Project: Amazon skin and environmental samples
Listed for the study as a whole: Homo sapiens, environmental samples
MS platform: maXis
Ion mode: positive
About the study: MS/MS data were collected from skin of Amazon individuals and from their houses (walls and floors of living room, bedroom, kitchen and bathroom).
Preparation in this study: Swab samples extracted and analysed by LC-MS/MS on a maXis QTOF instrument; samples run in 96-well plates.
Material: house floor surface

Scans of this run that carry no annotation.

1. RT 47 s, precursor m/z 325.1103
85.0285;100
97.0284;66
99.0424;36
127.0381;59
128.0369;56
145.0480;80
163.0617;64
175.9757;36
183.1010;65
194.0858;36
195.0647;41
195.9292;43
209.0749;75
211.0938;36
213.1176;52
244.0555;38
249.0593;44
307.1558;39

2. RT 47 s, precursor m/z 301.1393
88.0757;29
137.0581;62
140.0438;34
147.0026;29
170.0868;29
181.9702;34
183.1008;30
185.0789;30
188.0651;29
197.9938;31
200.0355;39
203.0355;29
231.1403;35
245.0721;34
253.0851;31
259.0626;31
283.1750;32
301.1419;100

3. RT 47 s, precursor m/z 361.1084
149.1313;56
173.0318;63
181.0513;68
181.0850;59
183.0970;95
191.0375;73
197.0839;58
199.0603;100
203.0511;83
206.0807;56
209.0899;61
223.1735;61
235.0862;55
236.1298;64
251.0819;59
305.1395;62
325.0255;66
343.2003;69

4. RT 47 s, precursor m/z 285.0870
140.0391;53
141.9891;60
152.0603;71
153.0607;58
172.1021;59
174.0768;65
178.0679;67
196.0544;57
202.0651;64
204.0481;72
209.0307;56
215.0752;53
221.0551;51
221.9842;52
242.9995;53
246.9648;74
269.0769;63
283.1474;100

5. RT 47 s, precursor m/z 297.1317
123.1185;15
131.0394;16
143.0833;15
153.0533;19
166.0844;12
168.0344;14
183.0658;16
183.0993;100
189.0068;15
195.1008;14
196.1018;14
217.1209;15
251.0524;14
254.0601;16
257.2460;15
263.9265;13
264.0201;14
281.1169;18

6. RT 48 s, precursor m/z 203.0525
91.0349;8
95.0844;7
112.0261;9
141.0525;8
158.1217;9
159.0304;8
163.0594;8
167.0744;9
171.0525;14
175.0248;8
181.0648;9
184.1029;9
185.0800;15
187.0958;14
188.0704;7
193.0568;8
201.0366;9
203.0521;100

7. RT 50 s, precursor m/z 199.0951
85.0258;24
88.9960;23
95.0477;23
99.0425;25
99.0808;19
139.0762;20
140.0478;43
140.1379;18
141.0502;19
153.1295;22
165.0889;21
166.0636;19
174.0426;26
176.0284;21
178.0546;31
181.0858;54
190.0468;23
199.0919;100

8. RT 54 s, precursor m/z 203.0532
99.0097;13
118.9778;14
130.0853;14
132.1043;12
141.0880;14
157.0885;13
167.0727;14
168.0766;15
169.0849;18
171.1007;15
181.9675;13
182.0805;14
184.1020;20
185.0810;13
186.0829;18
186.1257;14
188.0787;13
203.0526;100

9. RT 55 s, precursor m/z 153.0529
93.0349;27
93.9005;5
111.0436;18
111.9672;20
113.9661;14
117.0642;23
125.0592;22
128.8976;12
131.0302;19
135.1168;13
148.0239;16
148.0529;34
151.0065;20
153.0503;100

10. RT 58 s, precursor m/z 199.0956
98.9740;21
99.0492;22
106.0706;21
134.0559;22
136.0821;24
139.0598;22
140.0378;21
141.0572;30
153.0925;27
155.0776;20
156.0745;21
165.0915;25
167.0385;24
167.0642;22
173.0369;23
180.0977;21
181.0858;35
199.0935;100

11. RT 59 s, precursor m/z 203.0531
95.0892;15
99.0828;21
113.0934;16
127.0445;15
139.0832;19
156.0213;17
166.0492;18
168.1142;17
169.0863;15
169.1236;17
171.0656;20
181.0621;16
183.0659;16
185.0818;23
186.1153;15
188.0642;16
193.0719;24
203.0511;100

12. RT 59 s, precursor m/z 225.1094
99.0433;25
109.0685;23
133.1001;23
136.0752;22
145.0518;25
147.1134;24
149.0900;29
162.0911;26
162.1417;25
168.0524;55
171.1021;26
183.0947;31
189.1333;22
202.0678;32
207.1001;49
207.1431;25
215.0956;25
225.1093;100

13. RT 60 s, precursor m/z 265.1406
119.0450;16
127.1072;17
143.1104;19
147.0025;24
149.0949;19
151.0725;20
164.1197;17
191.1116;20
204.0508;18
207.1050;22
218.0563;25
218.1268;17
231.1342;16
236.0381;21
242.0532;17
247.0459;18
249.0749;24
265.1414;100

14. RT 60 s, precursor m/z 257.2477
89.0592;25
91.0387;21
109.0976;20
128.0211;26
136.1239;23
139.1113;22
141.0506;23
145.1189;21
155.0420;23
163.1127;27
170.0556;22
177.1591;22
183.0982;21
186.0556;21
190.0385;27
203.1120;29
207.0235;21
257.2453;100

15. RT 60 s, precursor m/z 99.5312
96.0081;100

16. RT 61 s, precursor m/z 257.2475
103.0701;25
125.0938;28
128.0706;30
151.0432;25
163.1483;28
167.0591;25
170.9356;26
174.0977;25
180.0471;30
182.0721;25
183.1009;25
184.0733;27
185.0691;30
194.0858;28
198.0805;36
205.0176;30
239.1436;49
257.2466;100

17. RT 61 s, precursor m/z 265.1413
98.9851;23
113.0607;24
123.0806;21
131.0871;23
151.1189;20
161.0980;24
192.9878;29
209.1182;21
223.0904;22
231.0154;21
243.0378;21
243.1494;21
246.1282;23
247.0898;31
254.0157;24
263.1648;29
263.1873;20
265.1408;100

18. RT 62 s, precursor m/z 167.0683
85.0644;16
109.0632;14
116.9674;14
120.0809;18
127.0489;14
127.0714;14
135.0475;18
143.9924;28
144.9585;20
146.0568;14
149.0220;21
149.0532;17
149.9725;20
151.0938;15
154.0436;17
156.0412;14
164.9919;14
167.0683;100

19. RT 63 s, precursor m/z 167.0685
97.9914;13
107.0473;13
109.0625;17
118.0276;15
121.0607;15
124.0859;13
131.1029;15
133.0472;15
138.0628;12
139.9849;14
141.0571;15
143.9986;16
149.0573;31
149.0923;21
151.0772;19
161.0120;13
162.0074;21
167.0676;100

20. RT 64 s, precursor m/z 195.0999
89.0597;54
93.0355;57
112.9897;56
123.0430;58
143.0189;57
143.1009;60
150.0917;53
151.0577;80
153.0187;69
154.1249;67
155.0246;66
158.9952;62
160.0674;60
165.0530;55
167.9724;61
171.0759;100
179.0373;63
187.0439;73

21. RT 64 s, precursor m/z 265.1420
81.0568;20
83.0920;21
99.0056;19
109.1037;22
141.0925;22
145.0520;22
153.0891;19
158.9952;25
159.0128;20
161.0246;21
168.9994;20
175.0747;29
209.1857;20
231.1340;27
239.1543;22
247.1708;21
249.1490;24
265.1412;100

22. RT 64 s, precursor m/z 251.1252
102.0914;24
107.0844;23
121.0991;24
137.0532;21
153.0556;27
157.0609;25
168.9245;31
179.0160;22
179.0746;21
191.0691;25
192.1490;24
200.0887;25
209.1164;23
211.0050;23
219.0672;25
232.9783;21
249.0339;22
251.1277;100

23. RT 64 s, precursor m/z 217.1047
85.0992;19
90.0153;21
93.0316;17
95.0462;26
99.0412;18
99.0847;22
135.0843;20
155.0370;18
156.1156;18
171.0628;17
173.0825;18
178.0598;21
181.0887;17
183.1015;33
186.9297;17
203.0948;16
210.0694;20
217.1059;100

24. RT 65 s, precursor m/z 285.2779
109.0975;75
110.1090;60
111.1147;62
127.1138;65
146.0326;71
178.9123;56
186.0826;83
187.0928;68
191.0537;68
196.9738;84
203.0947;63
210.0290;64
216.0819;74
218.0590;74
245.0655;62
255.0874;55
267.1526;100
269.1711;56

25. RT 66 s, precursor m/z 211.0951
81.0694;33
99.0452;25
99.0788;24
105.0391;24
109.0643;24
111.0477;36
120.0796;24
123.0430;33
124.0484;22
128.0188;23
135.0837;41
153.0918;27
158.0566;23
170.0322;33
170.0581;25
195.1229;24
198.0692;25
211.0922;100

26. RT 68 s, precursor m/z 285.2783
111.1190;53
152.0613;52
153.0582;60
155.1064;53
167.0657;58
177.1644;53
181.1264;54
185.1294;59
187.0087;60
195.0730;55
207.0807;58
224.1397;51
231.1131;57
243.2361;70
248.1346;51
271.1417;53
283.1494;86
285.2751;100

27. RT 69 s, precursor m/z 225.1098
99.0413;38
99.0808;26
109.0636;23
113.0976;24
125.0980;41
127.1072;22
134.0421;21
149.1361;21
155.0470;21
181.0514;26
183.1098;25
189.0942;21
203.0581;21
204.0253;21
207.1366;32
209.1242;25
209.1513;29
225.1114;100

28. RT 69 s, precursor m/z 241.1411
85.1011;27
99.0472;28
113.0617;36
155.0915;27
165.0276;27
179.1226;30
182.0730;29
183.0545;31
183.1011;85
205.1342;62
205.1570;28
217.0368;34
218.0416;31
219.0232;28
221.1112;30
225.1379;27
233.0483;28
241.1377;100

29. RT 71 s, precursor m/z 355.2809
81.0676;14
83.0866;12
138.0932;14
182.9960;17
183.0632;14
183.1000;61
184.0706;15
184.0986;13
189.0614;14
195.0707;14
195.0920;14
201.1307;12
217.1209;12
233.0514;13
267.1660;13
274.0597;14
317.2130;14
355.2806;100

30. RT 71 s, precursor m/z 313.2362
99.0472;21
127.0377;21
145.0973;24
149.0245;26
165.0889;24
166.1302;21
181.0519;20
183.0964;87
196.1462;26
201.0941;25
227.0540;21
227.0840;22
236.9431;23
253.0534;20
253.2874;22
266.0234;20
279.1448;20
313.2331;100

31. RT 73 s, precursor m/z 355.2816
99.0413;13
140.0744;13
166.0406;14
168.0396;14
169.1392;13
175.0933;15
183.0980;34
184.1021;19
190.0496;14
197.0833;15
199.0931;22
202.0481;14
215.1248;15
239.0907;13
266.1143;14
296.9818;13
337.1795;17
355.2809;100

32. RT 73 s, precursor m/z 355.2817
101.0616;27
112.0493;29
153.0563;27
164.0408;25
180.0871;29
181.0836;46
183.0625;36
183.0978;78
195.0675;27
195.1341;24
197.0790;42
223.0963;30
224.0773;49
256.0348;24
262.1370;26
313.1402;35
319.0463;28
355.2808;100

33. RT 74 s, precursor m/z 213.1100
93.0701;26
109.0644;27
115.0745;26
125.0580;50
137.0300;25
163.0366;27
165.0518;26
167.0334;25
170.1179;29
176.0838;33
178.0573;28
179.0588;25
191.0512;33
195.0203;35
195.1018;30
195.1397;25
203.0383;25
213.1102;100

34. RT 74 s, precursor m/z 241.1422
85.0296;53
117.0901;60
123.0431;53
132.0609;49
139.0762;52
139.1137;52
143.1061;63
151.1140;49
159.0747;61
161.0954;84
163.1102;58
183.0942;84
185.0862;57
195.1334;51
197.1275;55
223.1342;100
223.2073;62
225.0780;49

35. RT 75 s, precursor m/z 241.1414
99.0421;48
111.0813;40
113.0702;57
128.0683;39
156.0487;46
161.0526;41
176.0733;36
177.1327;43
181.0511;36
181.1264;36
183.0995;100
196.1017;49
197.0271;44
198.0833;37
205.0416;39
205.0802;39
223.0926;47
241.1408;75

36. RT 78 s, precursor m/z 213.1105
109.0643;51
111.0456;44
132.0516;51
144.0193;46
151.0372;71
155.1028;100
159.0806;46
166.0328;42
168.0709;44
170.1003;50
171.0733;51
177.1299;43
191.0731;67
195.1062;49
197.1135;64
201.0968;42
203.0637;53
213.1092;98

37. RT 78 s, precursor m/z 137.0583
81.0640;15
93.0720;20
98.9918;22
115.9483;4
116.0019;10
119.0471;13
119.9795;17
120.0448;14
126.0403;28
127.0691;17
137.0616;100

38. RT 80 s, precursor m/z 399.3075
97.0668;30
147.0435;30
181.0821;30
183.0969;63
193.0927;29
199.0694;28
221.0846;37
225.1118;60
237.1083;38
238.1134;30
241.1360;40
249.1753;31
299.1587;55
352.1333;30
369.0941;31
388.1910;31
397.1530;28
399.3048;100

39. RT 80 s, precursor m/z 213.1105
109.1017;30
120.0884;30
125.0560;31
125.0958;27
131.0370;28
149.0973;28
153.0549;49
155.1048;48
161.1181;38
167.1439;27
177.0506;28
177.1565;32
178.1369;28
194.0636;36
195.0635;34
199.0666;38
202.0424;31
213.1127;100

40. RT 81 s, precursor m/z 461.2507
125.0647;21
147.0821;21
183.0579;22
183.1006;73
199.0133;23
203.1035;26
207.0922;28
223.0280;25
247.1116;23
265.1432;28
277.0562;24
282.1321;23
291.1692;27
297.2216;22
299.1530;24
300.0421;21
301.1399;100
302.1418;46

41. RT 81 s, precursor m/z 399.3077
101.0996;15
167.0282;15
183.0068;16
183.0979;16
203.0468;15
210.0840;19
212.0972;15
213.0217;15
223.0950;16
236.9908;19
237.1083;15
239.0885;38
241.1066;20
241.1439;15
254.1075;15
299.1607;20
367.1984;16
399.3061;100

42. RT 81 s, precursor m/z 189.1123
87.0440;59
109.1059;45
113.0586;43
118.0687;51
121.0664;46
125.0944;74
125.9860;47
130.0843;43
131.0302;45
139.9873;49
149.0221;47
149.9630;47
153.0914;43
167.9759;84
168.0369;43
171.0959;43
173.0826;49
189.1090;100

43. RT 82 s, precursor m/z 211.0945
85.0626;30
99.0422;30
107.0474;33
117.0341;35
121.0642;28
123.1114;33
126.0158;36
137.1301;30
167.0719;36
170.1334;33
175.1459;31
176.1191;29
176.9739;35
187.0060;29
193.1235;27
193.9861;27
194.1286;29
211.0971;100

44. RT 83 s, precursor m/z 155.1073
93.0317;20
94.0334;20
95.0868;41
96.0529;31
109.0685;26
109.0993;22
110.0611;29
111.0687;23
113.0680;18
114.0914;26
114.9722;18
115.8478;22
119.0471;24
127.0736;23
128.1087;24
137.0254;19
137.0603;26
155.1049;100

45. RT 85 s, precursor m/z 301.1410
107.0844;15
114.0892;16
129.0579;14
137.0602;16
153.0877;18
157.0835;15
164.0127;16
181.0808;15
199.0469;14
199.0750;21
211.0994;16
221.0934;15
244.0895;16
258.2440;15
259.0337;21
266.1530;15
283.1749;14
301.1386;100

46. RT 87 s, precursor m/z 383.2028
107.0886;22
183.1000;100
189.0505;17
203.0536;25
208.0689;21
209.0783;25
209.1140;19
210.0711;22
217.0681;22
221.0742;22
223.0936;39
223.1349;19
224.0944;33
225.0680;23
225.1092;66
227.0855;18
239.0862;23
279.1647;19

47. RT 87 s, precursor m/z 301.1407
96.0549;24
115.0916;20
121.1080;22
135.0822;22
168.0576;21
169.1030;32
171.0656;22
193.0873;21
207.0665;21
211.0100;21
215.1102;20
216.0969;21
229.0535;20
249.1534;29
257.0666;27
264.2398;20
271.1647;20
301.1442;100

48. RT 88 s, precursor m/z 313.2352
95.0870;31
127.1072;32
149.0228;32
155.0697;31
155.1033;37
160.0399;32
165.0915;32
169.0901;34
173.0972;31
181.0547;34
183.1006;48
185.0186;34
196.0823;32
231.0618;34
295.1847;39
295.2166;32
297.0332;33
313.2361;100

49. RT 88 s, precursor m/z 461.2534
180.0178;28
181.0515;23
181.0832;28
183.1001;91
184.0976;31
201.0687;27
221.0906;28
235.0953;25
245.0876;27
257.0315;31
272.0854;22
276.1866;21
299.1097;25
301.1383;100
302.1445;41
306.1195;27
413.2839;31
414.1573;22

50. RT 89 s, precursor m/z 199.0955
95.0865;37
99.0413;18
101.0597;18
106.0686;20
109.1018;21
123.0437;36
123.0784;20
140.0510;27
143.1104;30
155.0702;35
165.0609;23
171.0865;22
178.0732;19
181.0854;40
181.1224;33
183.0995;26
191.0348;19
199.0933;100

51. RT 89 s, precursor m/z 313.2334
100.0867;25
125.0985;31
149.0622;24
153.0533;35
157.0836;37
165.1273;20
169.0927;23
183.0967;30
198.9741;22
199.0947;26
229.0325;21
255.1196;28
255.1990;19
262.1017;21
270.9618;21
272.0592;19
295.1717;23
313.2345;100

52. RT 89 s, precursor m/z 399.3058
118.0796;17
155.1040;22
183.1038;31
199.0723;42
201.1026;22
206.0237;25
223.0993;21
225.0750;27
239.0961;19
253.1009;21
257.0857;18
259.0882;19
280.2221;19
286.1548;19
294.0087;17
299.1599;27
397.3276;18
399.3096;100

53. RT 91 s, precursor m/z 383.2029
127.0378;20
180.1485;21
181.0799;23
183.1009;34
184.1014;22
203.0536;34
204.0594;27
209.0815;25
213.1089;21
223.0961;68
224.0975;21
225.0761;42
225.1097;100
239.0486;20
245.0939;28
252.1340;23
269.1127;25
321.0914;23

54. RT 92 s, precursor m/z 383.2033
181.0890;28
183.0982;98
184.1138;24
187.0672;23
197.0801;52
199.0948;27
205.0888;23
209.0827;29
211.0956;24
223.0958;86
225.0713;47
225.1073;100
235.0405;25
243.0998;25
248.1096;27
254.0474;28
265.0678;23
367.0727;24

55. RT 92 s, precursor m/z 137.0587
88.0216;17
109.0665;24
109.1018;24
110.1008;19
137.0596;100

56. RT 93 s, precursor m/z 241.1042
81.0676;46
100.0489;56
101.0556;69
122.0351;52
123.0761;47
132.1042;57
141.0903;100
143.0665;47
155.0445;52
179.1062;82
181.0549;57
181.1290;51
183.0981;81
212.0681;56
218.0475;60
224.1367;91
225.1199;58
241.1052;86

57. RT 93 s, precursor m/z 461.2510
113.0363;26
181.0826;33
182.0827;23
183.0999;95
184.1017;43
239.0975;23
253.0501;24
257.1157;22
259.1168;22
269.1158;29
273.0962;24
280.1287;23
284.1492;26
299.1714;24
301.1395;100
302.1682;27
302.3329;24
331.1359;28

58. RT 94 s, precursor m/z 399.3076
118.0428;28
200.0860;24
211.0891;38
221.0757;23
223.0428;24
223.0932;42
225.1065;59
226.0768;23
237.0762;31
239.0906;43
241.0128;29
241.1067;40
255.1956;24
299.0304;32
299.1570;41
302.0379;25
329.1889;30
399.3086;100

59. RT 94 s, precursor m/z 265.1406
95.0889;27
112.0387;25
113.1377;28
155.0642;23
156.0312;25
174.1343;22
181.0861;41
185.0076;22
185.0779;22
194.9813;23
203.1062;24
209.1168;24
221.1554;24
226.0336;22
244.1174;24
247.0646;22
247.1708;22
265.1403;100

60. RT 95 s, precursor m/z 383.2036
158.0591;28
167.0667;28
170.0529;31
181.0540;28
181.0908;64
183.0987;100
196.0905;33
205.1028;31
209.0773;35
223.0924;90
223.1229;31
225.0754;66
225.1089;84
227.0150;29
244.0459;33
283.1179;28
295.2027;31
349.0882;28

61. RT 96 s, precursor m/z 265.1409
139.0715;20
155.0223;22
157.1583;20
162.0810;25
163.0036;27
191.1034;21
195.0980;23
197.0606;23
201.0603;25
205.1315;21
213.0711;21
215.8836;25
225.1439;24
231.1010;22
243.0998;29
249.1440;33
263.1261;22
265.1429;100

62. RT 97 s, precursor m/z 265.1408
81.0337;20
95.0870;20
135.0822;22
160.1254;20
165.0455;23
165.0890;23
176.0574;23
183.0997;22
186.1561;22
189.0779;26
189.1298;39
190.0632;22
193.0845;30
197.0522;20
209.1150;36
225.1648;21
249.1489;48
265.1409;100

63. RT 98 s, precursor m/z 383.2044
130.0875;29
140.0744;21
171.2009;28
181.0805;22
183.0995;46
193.0154;24
200.0974;21
203.0553;27
209.0802;22
223.0947;96
225.1080;100
226.1102;31
226.1563;23
253.0407;26
263.2099;23
303.1113;26
348.1976;21
365.0606;30

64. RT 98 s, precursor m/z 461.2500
97.0277;15
99.0413;17
181.0833;21
183.0996;100
184.1057;16
241.1015;16
259.1297;16
267.1497;16
285.1287;16
299.0374;20
301.1439;67
302.1462;24
304.1887;15
365.1214;16
383.1469;15
399.2477;15
421.1575;15
434.2395;22

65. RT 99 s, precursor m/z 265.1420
85.1011;28
99.0441;21
134.1020;22
139.0410;47
156.0835;32
167.0797;24
171.0344;23
171.1046;31
175.0749;22
180.0871;25
181.1237;24
193.0348;23
200.0439;22
212.1261;26
213.0276;22
223.0488;55
249.1440;22
265.1396;100

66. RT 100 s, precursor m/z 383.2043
181.0809;32
183.0994;100
187.0713;22
196.0934;22
200.1002;21
209.0777;35
211.0735;21
212.0827;23
222.1145;25
223.0935;44
225.0749;22
225.1089;48
244.0989;24
255.0338;23
291.0946;22
326.1626;30
366.2049;21
367.1985;22

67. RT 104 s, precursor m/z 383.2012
125.0647;28
149.1313;27
183.1001;83
184.0474;27
197.0131;31
203.0497;30
209.0807;43
209.1127;36
211.0929;34
221.1268;35
223.0933;100
224.1050;28
225.0767;47
225.1087;96
230.0415;33
233.0393;26
248.9840;28
372.6740;28

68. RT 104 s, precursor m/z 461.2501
110.0632;19
159.0806;18
178.9843;20
181.0435;20
181.0846;29
183.0987;92
199.0638;25
207.0293;17
223.0934;28
231.0587;17
257.1335;18
276.1073;23
278.1891;27
288.1579;20
293.0992;16
301.1396;100
385.1458;16
459.3065;19

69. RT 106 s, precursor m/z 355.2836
171.1021;24
181.0814;40
183.1003;94
188.0488;20
191.0403;25
195.0616;25
195.1036;22
202.0086;21
209.0826;18
211.0303;18
215.0665;20
245.0939;18
248.0940;20
268.1385;24
274.1158;22
288.0466;17
337.1760;19
355.2834;100

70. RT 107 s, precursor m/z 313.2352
109.0623;15
109.1039;17
114.0978;14
167.0746;17
181.0822;16
183.0977;35
199.0909;21
219.0763;15
227.0811;16
233.0818;15
233.1091;18
258.1898;17
275.1041;14
295.2167;15
296.0815;15
311.1172;19
311.2190;14
313.2338;100

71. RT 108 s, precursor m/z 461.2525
143.1057;19
165.0890;25
181.0836;18
183.0981;87
187.0686;19
188.0896;24
195.1008;18
203.0526;18
223.0934;18
233.0363;20
240.0871;21
242.1399;20
277.1662;20
301.1367;100
302.1395;27
302.2363;19
402.1130;21
413.3123;23

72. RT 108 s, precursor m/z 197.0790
95.0444;25
97.0649;25
98.9760;27
107.0475;24
113.1061;28
130.0626;24
144.9609;25
145.0471;24
151.0432;31
153.0287;23
154.9851;30
155.0636;27
166.0815;30
167.0385;42
171.8335;26
173.0475;31
181.0866;88
197.0765;100

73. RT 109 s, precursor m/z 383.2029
139.0340;22
143.1094;24
181.0848;40
183.0988;100
185.0835;25
187.0821;21
187.1012;24
201.0349;21
207.0207;20
222.0887;19
223.0928;96
223.1365;20
225.0741;37
225.1057;43
227.0690;21
253.0502;20
338.0854;19
381.3163;20

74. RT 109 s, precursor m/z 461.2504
111.1169;24
123.0762;25
127.0736;24
168.0344;27
183.0971;100
201.0208;27
201.1223;25
213.1088;25
233.0305;26
247.0491;24
270.1018;24
277.0529;28
299.1612;26
301.1399;68
302.1376;59
323.1108;35
371.1711;26
450.0359;27
